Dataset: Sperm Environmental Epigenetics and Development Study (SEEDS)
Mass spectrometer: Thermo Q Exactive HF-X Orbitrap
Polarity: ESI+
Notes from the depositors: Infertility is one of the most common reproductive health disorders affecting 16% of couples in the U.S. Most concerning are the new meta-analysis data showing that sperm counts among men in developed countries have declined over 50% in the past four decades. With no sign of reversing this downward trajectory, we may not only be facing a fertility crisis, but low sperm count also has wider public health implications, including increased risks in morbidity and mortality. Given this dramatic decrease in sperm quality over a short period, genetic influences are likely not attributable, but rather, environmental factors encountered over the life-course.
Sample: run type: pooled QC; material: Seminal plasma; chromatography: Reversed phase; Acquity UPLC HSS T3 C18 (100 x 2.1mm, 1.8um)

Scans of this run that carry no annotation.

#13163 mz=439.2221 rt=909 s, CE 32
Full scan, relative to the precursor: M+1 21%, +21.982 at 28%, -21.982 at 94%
80.9477 6
86.0958 4
92.1081 3
132.9384 3
176.9920 17
184.0740 21
257.1415 6
297.8144 4
302.8115 6
397.8978 6
413.7899 3
439.2217 100

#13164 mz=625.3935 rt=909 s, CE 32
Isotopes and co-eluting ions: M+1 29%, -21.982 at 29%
80.9474 11
100.9429 6
318.1098 7
625.3881 100

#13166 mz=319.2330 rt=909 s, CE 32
67.9350 9
84.9377 6
102.9480 6
201.8660 8
202.8735 35
203.8789 8
216.8887 5
218.8680 37
219.8752 10
220.8843 46
221.8837 6
230.8686 6
234.8987 6
253.0894 13
255.1077 9
259.1750 15
271.0976 12
273.1149 100
277.1863 13
287.1300 11
291.1255 69
304.9404 18

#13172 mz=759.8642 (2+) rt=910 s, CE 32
291.8054 6
303.8058 4
307.8014 5
405.8745 11
423.8842 5
435.9218 9
437.9195 5
439.9153 24
440.9147 5
453.9284 10
536.8604 4
538.8688 5
584.9020 7
596.8981 17
597.9046 8
598.8909 100
599.8918 29
600.8902 7
612.8931 5
757.8667 19
918.8375 4
920.8337 11

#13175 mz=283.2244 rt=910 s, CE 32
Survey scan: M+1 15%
57.0700 1
69.0700 1
81.0697 1
84.9595 1
89.0592 1
95.0849 1
97.1012 1
109.1010 1
135.1176 1
265.2479 1
283.2231 100

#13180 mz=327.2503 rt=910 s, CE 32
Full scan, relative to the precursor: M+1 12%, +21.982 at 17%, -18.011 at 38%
80.9478 5
82.9453 1
98.9843 27
174.9929 8
313.2068 2
321.2092 1
327.2518 100

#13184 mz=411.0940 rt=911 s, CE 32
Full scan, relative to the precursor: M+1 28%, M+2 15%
80.9479 6
297.8265 3
379.2529 3
411.0939 100

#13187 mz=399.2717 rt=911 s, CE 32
56.0300 62
60.9226 63
69.0275 63
80.9488 80
100.9470 69
106.9768 59
231.0838 100
353.2038 78

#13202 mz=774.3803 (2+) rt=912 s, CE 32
184.0747 14
291.8064 9
377.8750 8
397.9064 9
405.8713 9
435.9202 13
437.9168 10
439.9155 46
440.9182 9
453.9289 9
584.9037 23
594.8944 10
596.8934 14
598.8908 100
599.8931 29
612.9010 16
743.8713 13
757.8676 37
758.8694 18
771.8730 13
916.8386 27
917.8333 16

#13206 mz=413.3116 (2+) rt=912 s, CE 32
71.2856 10
80.9476 18
86.0962 12
91.0542 20
100.9506 11
125.9529 8
130.8055 9
132.4822 8
162.9447 17
171.0053 26
171.6711 10
180.9569 16
184.0731 13
189.0154 29
192.9460 9
198.9673 14
240.0323 10
301.1403 100
321.2103 12
404.3064 68
404.8073 21
596.8055 11

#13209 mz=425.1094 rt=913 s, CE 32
80.9472 6
207.0636 7
223.9482 4
233.0863 4
281.1379 26
309.1306 9
365.1937 100
423.2519 11
425.1041 78

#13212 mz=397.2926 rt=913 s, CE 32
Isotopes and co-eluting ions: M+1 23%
54.0628 1
80.9475 2
202.0193 1
397.2962 100

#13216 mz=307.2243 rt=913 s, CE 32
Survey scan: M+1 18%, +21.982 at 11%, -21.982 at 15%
80.9479 57
84.9598 38
202.8726 41
203.8730 40
204.8725 51
206.8904 30
218.8693 52
220.8819 100
221.8799 34
222.8814 74
251.0776 29
278.8496 55

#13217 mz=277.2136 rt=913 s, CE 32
55.9347 6
57.0706 10
72.9376 25
80.9482 11
84.9599 13
179.1078 20
190.8744 17
191.8816 11
206.8701 14
207.0540 7
207.8778 9
208.8841 56
216.1208 6
218.8684 8
224.8793 10
230.9209 12
235.1695 100
236.8784 9
248.8534 10
248.9321 12
252.8746 6
277.2178 58

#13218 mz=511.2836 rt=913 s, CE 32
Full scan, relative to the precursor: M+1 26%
142.9386 100
511.2797 5

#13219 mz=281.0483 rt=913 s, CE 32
57.0702 59
80.9478 44
81.0698 100
83.0856 59
84.9594 43
95.0857 92
97.1004 44
109.1012 84
111.0825 37
121.1007 38
162.1568 38
165.0915 69
180.8886 93
190.8739 40
208.8828 81
226.8944 80
238.8947 59
245.2241 53
281.0482 81

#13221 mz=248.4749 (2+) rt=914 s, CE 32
80.9481 31
99.0803 51
102.9487 17
139.0742 16
152.9465 18
156.8896 19
159.0655 29
170.9586 22
174.9014 25
184.8855 21
188.0231 20
188.9683 49
202.8950 74
202.9839 53
206.9796 21
215.9387 17
216.0164 26
217.0140 18
220.4444 18
220.9068 100
220.9921 23
227.4507 35

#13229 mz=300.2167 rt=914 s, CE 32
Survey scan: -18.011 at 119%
80.9477 12
84.9598 13
87.0435 13
104.1054 10
123.8759 11
141.0914 92
173.0483 12
175.0430 19
198.8799 11
199.8872 19
200.8961 31
211.1325 86
213.9036 11
214.9136 16
216.8906 25
253.8480 13
255.8605 30
271.8579 11
272.8550 16
285.8600 18
300.2202 100

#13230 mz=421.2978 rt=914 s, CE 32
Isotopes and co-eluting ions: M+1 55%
80.9477 100
101.8620 62
156.9570 65

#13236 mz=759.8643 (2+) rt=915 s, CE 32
291.8062 5
303.8068 4
307.8020 4
397.9082 5
405.8760 11
423.8836 5
435.9204 10
437.9208 5
439.9156 23
440.9210 5
453.9311 10
538.8700 5
556.8852 4
584.9036 7
596.8976 16
597.9026 8
598.8911 100
599.8918 32
600.8914 7
612.8936 5
757.8659 19
920.8405 11

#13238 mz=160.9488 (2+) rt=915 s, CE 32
68.9429 7
84.9398 10
84.9598 38
88.0393 7
96.8972 9
96.9377 100
97.0042 11
100.1121 24
102.9493 10
113.0191 9
114.9484 42
115.0149 93
118.9426 5
127.0348 36
128.9230 19
128.9642 17
129.0304 99
132.9582 27
133.0177 8
146.9364 8
146.9739 61
147.0122 9

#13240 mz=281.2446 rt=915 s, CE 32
57.0702 9
69.0694 6
71.0864 6
80.9486 7
81.0701 6
83.0859 6
84.9597 6
95.0858 8
107.0856 6
109.1004 8
123.1179 5
165.0914 11
180.8884 7
208.8818 12
245.2280 7
250.1800 8
281.2462 100

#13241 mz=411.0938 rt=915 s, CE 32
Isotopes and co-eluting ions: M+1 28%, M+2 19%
80.9478 7
146.9574 3
153.8996 4
225.0132 4
411.0935 100

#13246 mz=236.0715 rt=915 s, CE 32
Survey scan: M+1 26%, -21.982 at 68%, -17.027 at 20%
83.9292 62
119.9508 44
130.9435 65
180.1113 60
189.9565 59
207.9659 100

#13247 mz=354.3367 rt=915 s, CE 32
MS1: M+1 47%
55.0549 40
57.0700 38
69.0696 54
73.0469 62
81.0699 32
83.0853 100
91.1186 31
95.0854 59
97.1009 68
111.1174 46
285.0089 34
319.2982 47
354.3418 51

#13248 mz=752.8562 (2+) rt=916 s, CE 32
291.8068 10
380.7388 10
397.9043 14
405.8719 12
435.9235 15
437.9085 10
439.9156 52
440.9226 15
453.9133 8
552.8523 8
584.8842 8
585.8933 7
596.8905 12
597.8900 10
598.8907 100
599.8928 36
600.8817 9
635.8016 7
639.8036 7
711.8127 17
757.8496 11
814.7665 14

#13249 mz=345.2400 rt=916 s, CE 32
80.9483 13
84.9375 9
127.9557 13
202.8734 46
218.8680 24
220.8848 23
256.2373 10
260.9327 13
278.9418 49
284.9297 11
290.9590 11
296.9537 100
297.9496 10
300.9522 8
308.9742 14
310.9690 18
314.9628 49
316.9610 22

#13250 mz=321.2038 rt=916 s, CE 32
80.9485 41
82.9449 42
188.8739 46
203.8693 40
204.8732 87
205.8731 49
206.8884 62
216.8746 41
220.8661 70
222.8835 89
289.1795 67
306.9374 100

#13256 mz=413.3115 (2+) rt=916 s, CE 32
74.5164 9
80.9479 12
82.9442 10
86.0961 14
87.1765 9
91.0538 16
94.5428 9
153.3807 9
162.9470 20
171.0057 19
172.8232 9
180.9573 19
184.0721 18
189.0151 18
264.2664 17
301.1401 100
315.1520 13
404.3072 76
404.8035 21

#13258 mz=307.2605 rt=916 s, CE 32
80.9478 40
202.8696 59
203.8673 30
204.8698 40
206.8866 24
218.8661 58
219.8659 20
220.8820 100
221.8785 21
222.8814 36
242.8974 28
260.8361 22
265.1752 40
278.8499 47

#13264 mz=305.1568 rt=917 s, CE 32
51.9405 7
67.9350 12
84.9382 3
102.9481 3
201.8664 13
202.8734 35
203.8796 11
216.8891 6
217.8600 3
218.8684 43
219.8751 16
220.8840 55
220.9330 3
221.8860 6
230.8678 4
232.8822 3
234.8995 8
242.9039 8
272.9538 3
276.8534 7
290.9627 14
305.1593 100

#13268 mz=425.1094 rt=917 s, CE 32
80.9479 12
82.9444 8
140.9598 6
187.7711 6
269.0784 6
281.1356 28
309.1188 7
365.1942 100
421.2408 6
423.2516 15

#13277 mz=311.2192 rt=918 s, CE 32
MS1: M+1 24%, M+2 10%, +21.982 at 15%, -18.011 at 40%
57.0702 2
69.0703 1
73.0467 2
80.9478 3
81.0697 1
86.0963 1
91.0549 1
95.0853 2
105.0701 2
107.0516 1
146.9732 2
159.1257 1
184.0740 2
225.0426 4
240.0963 1
279.2287 1
296.9168 2
311.2183 100

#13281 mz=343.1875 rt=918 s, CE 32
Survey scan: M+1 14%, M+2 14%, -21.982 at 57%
57.0698 3
80.9473 4
84.9591 3
145.0238 4
164.9224 2
240.2308 8
283.2648 4
294.9571 3
343.1908 100

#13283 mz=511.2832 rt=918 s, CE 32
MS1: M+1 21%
142.9387 100
339.2883 4

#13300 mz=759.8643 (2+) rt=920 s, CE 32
291.8040 7
307.8015 5
397.9033 5
405.8758 12
423.8874 4
435.9203 10
437.9157 5
439.9149 24
440.9142 5
453.9259 11
538.8692 5
556.8794 5
584.8984 7
596.8973 18
597.9014 8
598.8906 100
599.8911 28
600.8945 6
612.8994 5
757.8677 18
920.8361 10
921.8372 4

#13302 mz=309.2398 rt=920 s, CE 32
59.0501 10
72.9370 32
80.9480 25
84.9367 11
84.9592 10
190.8732 40
191.8786 20
206.8675 23
208.8834 100
209.8873 20
218.8671 17
221.1517 16
224.8784 16
226.8894 10
236.8780 20
262.8941 34
276.9496 10
277.2210 12
280.8440 14
294.9561 22
302.7885 9

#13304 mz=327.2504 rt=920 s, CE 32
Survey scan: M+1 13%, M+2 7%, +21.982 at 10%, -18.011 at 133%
80.9478 1
98.9841 7
174.9932 2
327.2505 100

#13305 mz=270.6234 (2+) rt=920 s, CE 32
80.9475 5
84.9595 6
136.9306 18
154.9419 14
182.9419 5
183.9128 6
192.9585 11
210.9348 32
210.9713 10
213.9554 9
218.8901 9
224.9522 12
228.9447 10
238.9684 7
241.9638 5
255.9706 12
343.1946 60
344.1983 13
423.1635 5
479.1862 100
480.1877 23
497.2015 17

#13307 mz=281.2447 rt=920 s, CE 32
67.0546 5
69.0700 8
80.9481 5
81.0701 10
83.0858 6
84.9599 6
95.0859 11
105.0690 5
109.1015 8
165.0910 9
180.8882 7
198.8211 4
208.8820 7
225.8866 6
226.8925 7
237.0115 4
238.8956 4
250.1763 8
281.2467 100

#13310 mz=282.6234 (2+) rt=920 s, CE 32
57.0706 6
67.0546 8
69.0698 7
71.0854 7
81.0696 12
89.0603 7
95.0854 14
97.1003 6
109.1011 9
135.1180 10
136.9313 17
154.9424 10
192.9579 7
210.9675 12
247.2426 8
250.1774 56
265.2531 7
367.1951 59
368.1949 16
503.1862 100
504.1948 20
521.2076 7

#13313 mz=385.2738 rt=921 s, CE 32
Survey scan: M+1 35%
55.0544 9
57.0335 7
67.0543 39
79.0543 40
81.0700 26
91.0543 45
93.0699 40
95.0855 22
105.0700 29
107.0857 21
109.1012 7
117.0698 18
119.0857 26
121.1008 11
129.0702 7
131.0857 21
133.1011 14
143.0863 8
145.1014 12
147.1166 7
159.1162 7
385.2779 100

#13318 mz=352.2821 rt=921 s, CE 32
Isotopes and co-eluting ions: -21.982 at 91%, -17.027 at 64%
80.9482 17
139.9596 7
201.8516 8
202.8750 12
203.8749 22
218.8685 10
219.8687 22
220.8843 13
221.8857 23
266.9832 8
281.1738 9
305.9438 32
323.9567 44
325.3857 8
341.9642 8
352.2863 100

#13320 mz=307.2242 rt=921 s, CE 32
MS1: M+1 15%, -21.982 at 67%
67.9339 2
80.9476 3
84.9369 2
118.9014 2
160.8551 2
202.8710 5
203.8717 2
204.8691 3
218.8698 4
219.8691 2
220.8827 7
222.8799 4
258.8499 2
265.1747 2
278.8469 3
307.2214 100

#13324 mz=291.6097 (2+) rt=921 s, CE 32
72.9372 24
81.0702 17
86.6257 20
131.3353 16
176.0808 38
201.8663 25
202.8709 20
203.8790 21
206.8689 17
208.8835 51
218.8684 100
219.8733 58
220.8824 51
249.1850 68
259.1151 48
262.8241 32
263.8297 47
276.9429 28
472.6286 17

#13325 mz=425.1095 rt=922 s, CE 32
80.9483 6
207.0685 4
259.9875 4
281.1376 13
302.7926 6
365.1931 54
423.2578 8
425.1058 100

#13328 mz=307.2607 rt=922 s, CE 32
65.0134 21
80.9475 46
84.9581 27
119.9989 22
202.8723 50
203.8701 28
204.8712 49
206.8854 43
218.8663 48
219.8703 26
220.8862 100
222.8792 76
242.9006 31
265.1738 26
278.8474 50
302.8032 50

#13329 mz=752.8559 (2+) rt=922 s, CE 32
279.8058 12
297.8141 9
307.8045 8
380.7318 10
405.8759 13
435.9238 9
436.9105 8
437.9188 12
439.9155 62
440.9181 17
508.8194 9
538.8691 8
552.8494 13
584.8748 9
596.8984 16
598.8933 100
599.8986 42
700.0946 8
711.8165 9
757.8589 12
814.7704 16
874.8054 9

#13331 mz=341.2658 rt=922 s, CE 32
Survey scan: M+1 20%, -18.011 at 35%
57.0700 2
74.9951 2
80.9474 2
148.8253 2
170.1545 3
170.8448 2
198.1858 3
267.8384 2
285.1743 5
303.1840 2
341.2673 100

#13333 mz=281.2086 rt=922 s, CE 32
57.0703 52
69.0700 44
71.0860 27
72.9369 27
80.9480 38
81.0702 55
83.0854 26
85.0282 26
95.0857 100
97.1009 30
109.1017 60
121.1026 47
123.1170 33
135.1167 32
165.0919 54
180.8883 43
208.8804 41
226.8908 57
238.8932 28
245.2299 31
263.2429 36
265.0249 28

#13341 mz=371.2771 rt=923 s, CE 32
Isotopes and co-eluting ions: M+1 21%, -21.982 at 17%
73.0472 3
80.9476 1
91.0572 2
109.1005 1
135.1177 1
147.1189 1
161.0297 5
201.8639 1
202.8728 2
218.8689 1
220.8847 1
268.2663 1
285.0080 4
286.9346 1
292.9199 1
304.9420 2
310.9331 2
312.2987 1
322.9522 3
355.0657 3
357.2202 1
371.2770 100

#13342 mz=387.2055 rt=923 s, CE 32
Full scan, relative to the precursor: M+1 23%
80.9476 7
82.9437 4
131.0007 8
167.0447 6
189.0052 4
267.1630 36
285.1735 100
285.2459 5
299.1920 7
303.1833 24
341.2015 19
355.1829 7
373.1876 12

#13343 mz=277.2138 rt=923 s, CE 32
55.9346 6
57.0701 10
72.9373 27
80.9476 9
84.9378 9
84.9597 9
90.9475 6
102.9480 10
179.1066 17
190.8727 28
191.8806 16
206.8697 12
207.8765 10
208.8840 58
218.8691 10
222.8964 6
224.8789 15
230.9203 12
235.1697 100
236.8791 12
248.9290 14
277.2162 60

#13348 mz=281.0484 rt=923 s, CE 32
57.0707 38
69.0702 75
80.9481 47
81.0700 94
82.9450 45
83.0861 52
85.0282 40
95.0858 90
109.1013 76
121.1015 41
123.1170 57
137.1336 47
165.0901 61
180.8891 59
205.1938 38
208.8834 100
218.9966 47
226.8949 89
238.8931 43
263.2388 69
267.0688 44
281.0465 65

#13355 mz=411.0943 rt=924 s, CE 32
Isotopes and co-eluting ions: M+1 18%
57.0703 7
71.0858 7
80.9480 9
85.1012 5
164.9233 5
411.0919 100

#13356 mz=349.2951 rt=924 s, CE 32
80.9478 33
89.0593 38
139.0147 29
200.8795 29
216.8726 24
218.8882 27
272.9827 100
302.9461 44
320.9536 35
335.1552 35

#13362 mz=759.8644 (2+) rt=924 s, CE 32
184.0728 5
291.8036 6
303.8058 4
307.8025 5
397.9055 5
405.8738 11
435.9217 11
437.9233 5
439.9153 24
440.9196 5
453.9286 10
538.8707 6
584.9010 6
596.8973 16
597.9037 8
598.8909 100
599.8909 30
600.8907 6
612.8951 4
757.8663 18
920.8370 13
921.8216 5

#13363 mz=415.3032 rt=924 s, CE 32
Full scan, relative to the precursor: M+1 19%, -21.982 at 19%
80.9475 1
89.0602 1
111.0929 1
123.0245 2
291.8682 1
415.3033 100

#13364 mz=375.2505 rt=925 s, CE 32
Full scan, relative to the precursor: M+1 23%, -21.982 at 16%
80.9475 1
82.9451 1
84.9588 1
155.8462 1
228.9011 1
249.1116 1
329.1735 1
343.2144 2
361.2308 1
375.2509 100

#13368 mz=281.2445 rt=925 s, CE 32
57.0703 10
67.0546 6
69.0701 6
71.0860 10
80.9475 6
81.0701 14
83.0855 7
84.9596 4
95.0856 13
107.0849 6
109.1011 12
123.1172 7
141.1271 9
165.0898 8
180.8887 8
208.8828 10
226.8943 7
238.8916 5
245.2262 6
250.1775 11
267.1797 6
281.2468 100

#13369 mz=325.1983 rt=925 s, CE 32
51.9405 12
67.9350 21
80.9478 39
84.9374 18
102.9482 13
184.8639 13
201.8652 14
202.8726 90
203.8782 17
218.8684 58
219.8742 14
220.8834 100
221.8836 11
230.8686 11
242.9056 21
278.9425 24
290.9633 49
296.9511 66
308.9741 50
310.9513 12
314.9633 43
322.9850 11

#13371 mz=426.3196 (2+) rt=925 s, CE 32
80.9481 5
86.0971 9
129.5257 5
162.9469 8
180.9582 16
184.0746 6
198.9692 8
240.0307 8
264.2681 18
265.2675 5
302.7919 5
366.1934 11
412.1937 10
417.3168 27
417.8131 14
426.3195 100

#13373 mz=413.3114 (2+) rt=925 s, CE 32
86.0954 14
91.0534 22
96.1891 11
129.5249 13
162.9466 20
171.0053 15
180.7670 9
180.9578 23
184.0728 19
189.0160 29
198.9660 14
243.6357 12
263.1290 9
264.2698 17
301.1401 100
315.1544 14
329.1658 10
356.8229 10
404.3062 58
404.8001 23
434.0370 10
